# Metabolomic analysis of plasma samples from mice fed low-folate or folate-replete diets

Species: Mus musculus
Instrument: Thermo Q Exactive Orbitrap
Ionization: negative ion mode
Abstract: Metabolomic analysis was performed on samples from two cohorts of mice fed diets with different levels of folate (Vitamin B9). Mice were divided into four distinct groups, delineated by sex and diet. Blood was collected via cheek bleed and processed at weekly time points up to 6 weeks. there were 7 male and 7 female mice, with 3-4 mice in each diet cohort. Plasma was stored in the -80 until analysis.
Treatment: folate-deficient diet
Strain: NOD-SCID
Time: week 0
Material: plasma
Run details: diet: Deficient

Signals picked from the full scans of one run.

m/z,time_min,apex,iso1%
370.114,8.83,1.4e5,-
226.013,8.83,1.2e5,-
216.947,8.83,1.1e5,-
102.020,8.83,9.2e4,-
253.218,8.83,7.9e4,-
216.810,8.83,7.0e4,-
217.118,8.83,6.9e4,-
202.073,8.83,6.7e4,-
84.009,8.83,4.3e4,-
258.983,8.85,5.0e5,-
85.030,8.85,4.2e5,-
80.917,8.85,3.4e5,-
162.839,8.85,2.7e5,-
173.829,8.85,2.3e5,-
214.997,8.85,1.1e5,-
103.999,8.85,9.8e4,-
317.065,8.85,9.0e4,-
218.040,8.85,6.8e4,-
205.072,8.85,6.4e4,-
186.114,8.85,5.9e4,-
92.022,8.85,4.4e4,-
123.062,8.87,5.4e5,-
160.842,8.87,2.4e5,-
136.892,8.87,1.2e5,-
146.046,8.87,1.1e5,-
305.104,8.87,1.0e5,-
164.836,8.87,9.1e4,-
143.072,8.87,9.0e4,-
169.087,8.87,6.6e4,-
112.040,8.87,5.9e4,-
367.292,8.87,5.3e4,-
306.101,8.89,3.3e5,-
322.083,8.89,1.9e5,-
367.130,8.89,1.9e5,-
129.056,8.89,1.5e5,-
888.022,8.89,1.1e5,-
82.954,8.89,1.1e5,-
324.083,8.89,9.3e4,-
152.996,8.89,6.5e4,-
201.802,8.89,6.5e4,-
197.808,8.91,5.3e5,-
195.811,8.91,3.2e5,-
199.805,8.91,2.2e5,-
367.082,8.91,1.8e5,-
74.025,8.91,1.5e5,-
367.126,8.91,1.3e5,-
178.816,8.91,1.2e5,-
633.178,8.91,9.9e4,-
176.818,8.91,9.6e4,-
367.137,8.91,8.8e4,-
350.032,8.91,7.4e4,-
155.060,8.93,2.1e5,-
166.039,8.93,1.6e5,-
226.049,8.93,1.4e5,-
303.125,8.93,7.1e4,-
445.124,8.93,5.7e4,-
176.010,8.93,4.5e4,-
197.022,8.95,5.1e5,-
188.021,8.95,4.3e5,-
298.115,8.95,2.5e5,-
328.117,8.95,2.2e5,-
316.116,8.95,1.4e5,-
411.166,8.95,1.3e5,-
436.160,8.95,1.1e5,-
554.213,8.95,1.1e5,-
375.132,8.95,7.3e4,-
271.103,8.95,6.8e4,-
367.075,8.95,5.6e4,-
78.959,8.95,5.4e4,-
180.067,8.95,4.6e4,-
162.070,8.97,2.6e5,-
89.044,8.97,1.7e5,-
137.036,8.97,1.6e5,-
190.018,8.97,1.5e5,-
162.077,8.97,1.5e5,-
110.072,8.97,9.3e4,-
221.032,8.97,8.1e4,-
297.109,8.97,6.3e4,-
174.099,8.97,4.6e4,-
127.040,8.97,4.0e4,-
288.121,8.98,1.3e5,-
398.099,8.98,1.3e5,-
224.066,8.98,1.1e5,-
331.114,8.98,8.1e4,-
145.999,8.98,6.5e4,-
166.051,8.98,6.1e4,-
316.125,8.98,6.1e4,-
205.036,8.98,5.9e4,-
251.953,8.98,5.5e4,-
570.154,8.98,5.5e4,-
872.605,8.98,5.2e4,-
342.112,8.98,5.1e4,-
183.103,8.98,4.8e4,-
177.041,9.00,5.0e5,-
341.151,9.00,1.8e5,-
571.151,9.00,1.6e5,-
154.056,9.00,1.3e5,-
377.003,9.00,1.1e5,-
343.138,9.00,1.1e5,-
479.089,9.00,1.0e5,-
